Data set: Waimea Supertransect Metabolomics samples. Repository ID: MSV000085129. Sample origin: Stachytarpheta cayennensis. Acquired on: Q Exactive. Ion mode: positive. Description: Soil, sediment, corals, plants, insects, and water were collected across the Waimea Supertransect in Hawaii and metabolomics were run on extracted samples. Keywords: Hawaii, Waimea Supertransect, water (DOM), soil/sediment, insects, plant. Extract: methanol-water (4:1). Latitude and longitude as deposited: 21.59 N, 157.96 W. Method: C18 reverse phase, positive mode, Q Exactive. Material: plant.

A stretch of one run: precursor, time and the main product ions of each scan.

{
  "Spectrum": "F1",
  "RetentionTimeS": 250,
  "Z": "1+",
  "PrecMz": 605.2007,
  "peaks": {"605.1989": 100, "589.6213": 4, "498.5367": 3, "449.1924": 3, "431.7466": 3, "408.1171": 14, "263.0703": 5, "237.8313": 4, "191.0710": 7, "189.0547": 28, "187.9855": 4, "177.0531": 3, "163.9851": 3, "132.9687": 3, "75.9986": 3}
}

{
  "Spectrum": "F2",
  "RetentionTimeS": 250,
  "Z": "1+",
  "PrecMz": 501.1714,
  "peaks": {"501.1751": 5, "469.1531": 6, "455.3146": 21, "362.1017": 5, "263.0888": 100, "231.0629": 11, "229.0467": 36, "203.0677": 68, "199.0360": 8, "197.0209": 17, "175.0733": 16, "107.0862": 4, "106.8830": 4, "105.8645": 3, "95.0861": 12}
}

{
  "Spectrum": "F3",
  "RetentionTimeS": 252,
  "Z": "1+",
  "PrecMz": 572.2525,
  "peaks": {"489.1852": 3, "456.4600": 3, "391.7818": 3, "383.1487": 20, "365.1374": 18, "355.1572": 3, "347.1281": 5, "341.9178": 2, "337.1476": 3, "315.1029": 3, "285.1124": 13, "247.0954": 11, "198.2024": 2, "191.0706": 4, "187.0756": 13, "175.0757": 9, "163.0756": 5, "162.0673": 3, "161.0594": 14, "151.0751": 3, "147.0435": 2, "140.0681": 100, "137.0596": 62, "131.0496": 6}
}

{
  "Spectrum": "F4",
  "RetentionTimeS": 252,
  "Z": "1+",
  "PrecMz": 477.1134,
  "peaks": {"459.1016": 7, "441.0902": 6, "414.1233": 3, "413.0968": 7, "391.1138": 17, "363.1201": 25, "335.1260": 6, "335.0906": 4, "329.0762": 4, "325.0429": 14, "324.8465": 3, "317.0783": 5, "303.0632": 9, "297.0472": 5, "280.0919": 3, "275.0673": 9, "253.0704": 6, "253.0445": 100, "221.0183": 48, "204.2483": 3, "195.0396": 12, "192.0755": 4, "191.0700": 8, "163.0383": 3, "147.0033": 4, "97.0722": 3, "90.9770": 6}
}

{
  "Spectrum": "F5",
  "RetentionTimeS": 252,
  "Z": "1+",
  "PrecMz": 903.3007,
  "peaks": {"860.5270": 8, "471.1625": 24, "471.1035": 8, "455.1310": 53, "453.1544": 6, "453.0935": 11, "437.1205": 83, "423.1036": 19, "405.0950": 20, "377.0979": 10, "373.0682": 20, "327.2025": 6, "247.0575": 8, "231.0629": 41, "230.0510": 7, "229.0470": 100, "223.0983": 12, "203.0672": 9, "199.0364": 32, "198.0285": 16, "197.0215": 25, "191.0700": 10}
}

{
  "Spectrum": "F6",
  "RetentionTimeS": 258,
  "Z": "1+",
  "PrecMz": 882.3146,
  "peaks": {"415.1379": 72, "397.1277": 100, "365.1014": 17, "191.0700": 67, "190.0620": 5, "189.0542": 17, "159.0441": 14}
}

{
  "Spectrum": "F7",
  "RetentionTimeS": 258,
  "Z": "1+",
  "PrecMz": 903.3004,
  "peaks": {"471.1630": 34, "471.1023": 6, "455.1315": 62, "453.1555": 6, "453.0982": 9, "439.1258": 7, "437.1201": 65, "423.1030": 6, "421.1240": 5, "405.0942": 21, "373.0667": 8, "245.0209": 7, "231.0630": 39, "229.0470": 100, "223.0968": 7, "202.0597": 4, "199.0364": 23, "198.0285": 9, "197.0202": 19, "191.0699": 12, "177.0540": 5, "171.8886": 5, "159.0439": 5}
}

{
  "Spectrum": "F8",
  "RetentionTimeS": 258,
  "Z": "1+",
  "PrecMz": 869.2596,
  "peaks": {"662.0188": 7, "455.1285": 54, "449.6524": 7, "437.1194": 84, "405.0952": 44, "373.0676": 23, "231.0634": 11, "229.0469": 100, "199.0359": 12, "198.0296": 7, "197.0208": 20}
}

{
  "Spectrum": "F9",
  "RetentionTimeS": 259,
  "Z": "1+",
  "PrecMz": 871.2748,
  "peaks": {"474.7427": 3, "455.1306": 57, "439.1288": 6, "438.1279": 4, "437.1200": 75, "423.1031": 11, "407.1084": 7, "405.0930": 21, "393.1306": 8, "377.0999": 8, "373.0673": 13, "363.1208": 10, "347.1251": 4, "269.1172": 4, "239.2001": 3, "231.0625": 16, "230.0528": 3, "229.0469": 100, "216.1202": 3, "199.0359": 9, "198.0285": 14, "197.0207": 19, "191.0700": 2, "112.0781": 2}
}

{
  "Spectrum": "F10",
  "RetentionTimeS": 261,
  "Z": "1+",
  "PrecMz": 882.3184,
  "peaks": {"415.1380": 74, "397.1280": 100, "365.1021": 16, "207.0661": 3, "191.0701": 63, "190.0620": 3, "189.0547": 17, "159.0439": 13}
}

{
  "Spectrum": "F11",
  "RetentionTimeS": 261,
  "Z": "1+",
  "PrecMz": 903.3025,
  "peaks": {"642.1151": 6, "604.3649": 6, "471.1643": 30, "471.1046": 10, "455.1314": 53, "453.0947": 12, "437.1207": 75, "423.1049": 9, "409.1299": 6, "405.0960": 28, "377.0999": 11, "373.0667": 13, "337.8037": 6, "265.0206": 6, "245.0207": 7, "231.0622": 39, "230.0521": 8, "229.0467": 100, "223.0962": 9, "199.0363": 33, "198.0284": 12, "197.0216": 24, "191.0705": 10, "177.0551": 9}
}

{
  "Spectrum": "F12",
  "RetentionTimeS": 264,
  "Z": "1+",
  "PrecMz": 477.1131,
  "peaks": {"459.1021": 9, "441.0925": 4, "413.0999": 4, "391.1149": 24, "381.0694": 4, "363.1205": 25, "359.0883": 4, "357.0703": 4, "356.1278": 4, "343.1680": 3, "335.1281": 10, "335.0901": 6, "329.0771": 4, "325.0452": 12, "317.0797": 5, "303.0638": 11, "297.0517": 4, "289.0829": 4, "275.0693": 6, "253.0445": 100, "240.1604": 3, "224.1013": 4, "223.7982": 3, "221.0389": 4, "221.0184": 54, "195.0407": 8, "191.0704": 4, "147.0033": 11, "97.9267": 4, "90.9776": 7}
}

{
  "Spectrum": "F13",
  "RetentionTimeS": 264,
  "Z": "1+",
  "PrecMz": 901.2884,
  "peaks": {"813.2451": 5, "469.1461": 27, "455.1313": 50, "451.1347": 11, "445.3327": 5, "437.1200": 83, "419.1043": 4, "405.0958": 22, "387.0882": 6, "377.0981": 6, "373.0668": 8, "313.0836": 5, "231.0623": 16, "229.0469": 100, "202.0596": 5, "199.0364": 8, "198.0283": 7, "197.0215": 23}
}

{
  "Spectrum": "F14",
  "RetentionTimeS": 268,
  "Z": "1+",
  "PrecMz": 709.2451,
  "peaks": {"469.1481": 5, "455.1310": 46, "437.1205": 77, "423.1060": 12, "405.0948": 27, "377.1004": 8, "373.0687": 13, "314.0869": 5, "231.0626": 13, "229.0468": 100, "205.0809": 5, "199.0367": 10, "198.0293": 14, "197.0209": 23, "186.0288": 5, "133.0736": 5}
}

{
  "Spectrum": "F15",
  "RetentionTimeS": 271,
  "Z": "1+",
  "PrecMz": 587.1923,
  "peaks": {"419.4158": 6, "381.1328": 6, "379.1169": 7, "363.1199": 8, "349.3191": 7, "349.1067": 12, "348.0997": 10, "347.0894": 16, "321.1124": 40, "319.0960": 14, "317.0819": 7, "305.0825": 7, "293.1169": 9, "289.0870": 12, "261.0921": 8, "240.7769": 6, "207.0647": 28, "191.0701": 21, "189.0546": 100, "177.0543": 7, "158.9153": 6, "147.0452": 7, "129.0343": 6}
}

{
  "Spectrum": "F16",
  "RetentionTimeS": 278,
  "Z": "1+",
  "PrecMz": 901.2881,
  "peaks": {"469.1460": 28, "455.1310": 70, "451.1350": 28, "437.1200": 89, "423.0996": 4, "419.1090": 9, "409.1263": 3, "405.0942": 22, "391.1144": 6, "377.1001": 9, "373.0689": 15, "245.0800": 4, "244.0715": 3, "231.0623": 14, "230.0540": 3, "229.0468": 100, "213.0525": 2, "199.0370": 12, "198.0284": 11, "197.0207": 23, "181.9341": 2, "145.0559": 2, "97.0632": 2}
}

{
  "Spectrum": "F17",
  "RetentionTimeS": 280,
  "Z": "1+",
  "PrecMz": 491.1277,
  "peaks": {"427.0782": 7, "391.1143": 18, "383.0840": 6, "371.0884": 6, "363.1193": 24, "359.0910": 6, "357.0691": 6, "349.0448": 5, "339.0572": 6, "335.1257": 6, "335.0887": 11, "325.0461": 16, "317.0759": 5, "307.0918": 6, "303.0628": 10, "275.0685": 9, "253.0442": 100, "229.0475": 10, "221.0181": 59, "199.0370": 5, "174.9973": 6, "147.0029": 9, "90.9771": 5}
}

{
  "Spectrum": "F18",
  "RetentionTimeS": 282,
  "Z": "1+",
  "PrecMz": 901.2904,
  "peaks": {"469.1477": 30, "455.1306": 55, "451.1356": 33, "437.1203": 83, "419.3169": 6, "419.1108": 12, "405.0943": 20, "377.0915": 8, "373.0680": 10, "342.7233": 7, "298.9080": 7, "284.9892": 7, "245.0768": 30, "231.0629": 19, "229.0466": 100, "217.0835": 11, "216.2708": 7, "213.0515": 9, "198.0288": 11, "197.0210": 23, "160.8094": 5, "85.0375": 5}
}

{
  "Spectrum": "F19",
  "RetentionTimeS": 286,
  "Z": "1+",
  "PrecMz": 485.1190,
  "peaks": {"467.1111": 5, "457.3067": 4, "453.0936": 40, "439.1717": 81, "435.0839": 5, "421.1617": 16, "421.0681": 46, "391.0413": 4, "389.1346": 8, "389.0424": 15, "385.1669": 5, "367.1542": 15, "359.0898": 5, "321.1137": 8, "293.1169": 18, "277.1231": 10, "265.1216": 7, "247.0363": 22, "245.0210": 100, "231.0971": 12, "214.0031": 8, "136.0809": 4, "118.9403": 3}
}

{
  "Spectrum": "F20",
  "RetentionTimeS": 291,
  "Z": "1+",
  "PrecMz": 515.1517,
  "peaks": {"483.1252": 100, "451.0985": 30, "244.0706": 7, "244.0343": 7, "215.0318": 8, "203.1768": 5, "197.0215": 8, "191.0687": 8, "189.0537": 6, "177.0549": 10, "175.0386": 21, "159.0433": 6}
}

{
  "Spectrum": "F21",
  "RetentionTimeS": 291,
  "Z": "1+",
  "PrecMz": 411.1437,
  "peaks": {"411.1414": 100, "393.0945": 6, "379.1156": 15, "367.1503": 7, "351.1224": 9, "351.0835": 6, "347.0916": 7, "319.0592": 7, "307.0960": 6, "291.1006": 7, "291.0664": 5, "247.8794": 4, "235.0765": 5, "231.0625": 46, "203.0681": 24, "202.0607": 7, "199.0370": 13, "191.0704": 24, "189.0546": 28}
}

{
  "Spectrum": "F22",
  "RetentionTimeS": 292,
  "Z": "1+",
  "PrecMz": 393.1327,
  "peaks": {"393.1315": 100, "375.1202": 20, "365.1359": 15, "365.0977": 10, "361.1055": 29, "361.0661": 11, "351.0850": 10, "343.0975": 6, "333.1102": 17, "333.0748": 7, "329.0447": 12, "317.1168": 5, "305.0793": 11, "301.0504": 8, "286.0808": 19, "273.0547": 9, "257.0786": 14, "247.7783": 5, "199.1290": 6, "191.0705": 17, "150.0273": 9}
}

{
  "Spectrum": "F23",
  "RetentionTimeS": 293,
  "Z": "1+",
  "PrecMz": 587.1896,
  "peaks": {"587.1870": 9, "523.1351": 3, "466.7366": 2, "463.1200": 3, "435.1213": 3, "411.1464": 3, "379.1161": 13, "365.1043": 3, "351.1238": 3, "349.1080": 4, "347.0895": 12, "321.1121": 6, "319.0945": 6, "317.0806": 8, "293.1165": 6, "291.0996": 3, "289.0867": 6, "288.0764": 3, "287.0695": 4, "277.0852": 3, "262.0987": 4, "261.0909": 5, "231.0639": 3, "221.0805": 15, "207.0648": 6, "203.0342": 8, "191.0701": 100, "189.0545": 42, "161.0595": 23, "159.0440": 69, "145.0648": 6, "140.0680": 12, "133.0648": 4, "131.0490": 10, "119.0853": 4, "79.0546": 3}
}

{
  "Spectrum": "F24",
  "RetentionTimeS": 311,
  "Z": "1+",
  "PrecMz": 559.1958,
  "peaks": {"471.5645": 5, "353.1382": 14, "351.1236": 14, "325.1435": 20, "323.1275": 6, "321.1129": 14, "320.1043": 15, "319.0949": 32, "319.0627": 7, "305.0799": 9, "293.1167": 100, "292.1076": 6, "291.1016": 6, "287.0690": 5, "265.1219": 26, "261.0916": 17, "260.0834": 5, "251.1077": 5, "246.7536": 5, "233.0956": 19, "207.1159": 5, "207.0650": 49, "206.1084": 6, "193.0505": 6, "191.0708": 6, "189.0547": 20, "179.0701": 6, "175.0389": 5, "147.0439": 14, "119.0497": 10, "116.0996": 5}
}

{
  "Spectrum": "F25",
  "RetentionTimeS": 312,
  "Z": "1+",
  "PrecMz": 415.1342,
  "peaks": {"415.1384": 5, "397.1277": 17, "365.1014": 13, "351.1230": 4, "347.0930": 4, "337.1074": 7, "333.0747": 3, "319.0967": 6, "309.1118": 4, "305.0803": 7, "277.0862": 4, "263.0699": 3, "249.0911": 4, "207.0646": 11, "193.0858": 23, "193.0491": 3, "191.0700": 100, "190.0623": 16, "189.0544": 24, "177.0545": 2, "175.0392": 6, "159.0438": 41, "147.0440": 3, "131.0492": 5, "119.0856": 12}
}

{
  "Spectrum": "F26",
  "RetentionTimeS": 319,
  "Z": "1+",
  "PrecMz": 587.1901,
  "peaks": {"587.1842": 7, "447.1243": 15, "435.1279": 5, "419.1265": 44, "391.1335": 36, "365.1007": 8, "363.1378": 19, "347.0894": 10, "337.1052": 6, "335.1436": 10, "333.7668": 7, "296.8466": 7, "291.1029": 8, "289.0864": 6, "277.0872": 7, "262.0987": 9, "261.0896": 7, "203.0712": 6, "203.0345": 10, "191.0699": 83, "189.0545": 100, "181.7818": 7, "161.0592": 10, "159.0438": 51, "147.9720": 5, "145.0280": 7, "140.0676": 6, "131.0494": 6, "121.1233": 6}
}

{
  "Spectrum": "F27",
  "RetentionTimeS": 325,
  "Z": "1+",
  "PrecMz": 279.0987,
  "peaks": {"279.0954": 100, "227.0467": 17, "219.0574": 9, "211.0341": 6, "149.0236": 14, "95.0859": 7, "93.0254": 7, "80.9484": 12}
}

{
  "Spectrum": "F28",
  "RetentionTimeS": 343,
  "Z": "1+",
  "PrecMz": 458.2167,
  "peaks": {"381.1327": 25, "349.1066": 100, "321.1117": 22, "317.0800": 5, "306.0884": 3, "293.1167": 15, "292.1096": 2, "289.0855": 9, "273.0910": 5, "261.0908": 6, "233.0961": 4, "223.0962": 32, "217.0493": 7, "203.0700": 95, "191.0701": 74, "177.0545": 10, "173.0595": 3, "163.0752": 29, "159.0440": 6, "135.0805": 6, "131.0491": 12, "103.0545": 4}
}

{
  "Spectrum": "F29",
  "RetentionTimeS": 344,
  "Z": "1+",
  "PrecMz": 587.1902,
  "peaks": {"523.1373": 9, "379.1171": 58, "363.0868": 8, "351.1219": 24, "347.0916": 33, "339.1447": 3, "320.1045": 21, "319.0965": 37, "315.0662": 6, "305.0817": 10, "304.0730": 5, "292.1102": 3, "291.1009": 13, "288.0783": 20, "287.0706": 8, "277.0855": 9, "267.1019": 6, "259.0764": 9, "249.0913": 5, "243.0658": 5, "229.0462": 4, "221.0967": 3, "217.0495": 100, "217.0283": 6, "203.0701": 58, "191.0706": 24, "190.0619": 6, "189.0546": 31, "161.0598": 5, "159.0443": 12, "94.1011": 3, "93.0717": 3, "91.0551": 3}
}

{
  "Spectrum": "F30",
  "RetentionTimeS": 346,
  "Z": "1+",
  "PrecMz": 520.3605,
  "peaks": {"520.3584": 52, "433.2932": 100, "417.2989": 23, "410.7785": 7, "191.0702": 9, "189.0564": 7, "87.0357": 6}
}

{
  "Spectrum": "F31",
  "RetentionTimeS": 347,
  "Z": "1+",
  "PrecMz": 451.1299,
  "peaks": {"451.1325": 8, "419.1117": 17, "391.1169": 4, "245.0781": 100, "244.0711": 6, "229.0475": 23, "221.0809": 8, "217.0833": 60, "213.0517": 39, "197.0215": 8, "189.0544": 16, "161.0595": 6, "113.0004": 3}
}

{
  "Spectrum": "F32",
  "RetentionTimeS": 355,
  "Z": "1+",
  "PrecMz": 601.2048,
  "peaks": {"481.1638": 6, "386.1736": 4, "359.1281": 4, "349.1082": 6, "319.0983": 10, "235.0747": 5, "217.0495": 10, "203.0700": 9, "198.1155": 4, "191.0701": 100, "189.0541": 6, "159.0440": 64, "131.0497": 12, "82.1080": 5}
}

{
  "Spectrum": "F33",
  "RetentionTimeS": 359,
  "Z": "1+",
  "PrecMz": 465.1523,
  "peaks": {"465.1505": 50, "433.1241": 18, "428.3130": 6, "311.2584": 28, "245.0779": 17, "243.0626": 100, "155.0098": 12, "109.0183": 6, "83.0862": 7}
}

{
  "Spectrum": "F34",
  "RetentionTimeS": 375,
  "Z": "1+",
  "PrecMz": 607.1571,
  "peaks": {"607.1557": 100, "551.1677": 23, "494.0074": 9, "476.4007": 7, "469.3335": 11, "318.0860": 19, "312.0593": 14, "284.0663": 22, "284.0354": 7, "181.1103": 6, "139.0524": 6, "82.1011": 5}
}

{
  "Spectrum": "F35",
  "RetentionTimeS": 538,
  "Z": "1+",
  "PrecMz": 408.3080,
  "peaks": {"380.7742": 4, "361.0540": 4, "266.1721": 22, "257.0425": 4, "250.1773": 100, "248.1631": 4, "247.0434": 4, "230.8629": 4, "221.1752": 21, "206.1514": 14, "192.1366": 10, "178.1199": 18, "164.1045": 20, "150.0891": 14, "136.0733": 9, "122.0579": 4, "108.0421": 9, "95.0346": 5, "94.0267": 36, "81.0190": 80}
}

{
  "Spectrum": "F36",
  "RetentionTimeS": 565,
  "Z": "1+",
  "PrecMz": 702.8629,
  "peaks": {"684.1450": 3, "629.5284": 4, "362.9252": 14, "266.3246": 3, "226.9512": 100, "193.8666": 4, "158.9640": 70, "90.9771": 46, "75.1045": 3}
}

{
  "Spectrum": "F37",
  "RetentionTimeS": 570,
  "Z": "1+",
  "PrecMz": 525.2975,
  "peaks": {"525.2952": 8, "520.8405": 4, "350.7086": 4, "323.1252": 100, "321.1091": 18, "320.8640": 6, "319.1732": 4, "312.1906": 4, "252.8767": 11, "218.2082": 5, "193.8860": 4, "184.8889": 12, "89.0969": 4}
}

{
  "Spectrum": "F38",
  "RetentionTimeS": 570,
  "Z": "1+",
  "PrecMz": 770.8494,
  "peaks": {"362.9250": 10, "324.9129": 4, "226.9513": 100, "218.8747": 5, "158.9640": 74, "136.9932": 4, "90.9770": 56}
}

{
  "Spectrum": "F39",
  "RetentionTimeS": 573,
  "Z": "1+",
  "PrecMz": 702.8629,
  "peaks": {"430.9136": 2, "362.9257": 17, "294.9385": 2, "226.9511": 100, "158.9639": 75, "90.9771": 65}
}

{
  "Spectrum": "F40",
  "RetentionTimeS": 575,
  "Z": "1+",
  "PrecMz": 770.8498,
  "peaks": {"430.9128": 5, "362.9264": 11, "284.7256": 3, "226.9512": 100, "226.9287": 5, "168.0783": 3, "158.9638": 64, "146.9321": 3, "90.9771": 54, "88.8709": 2}
}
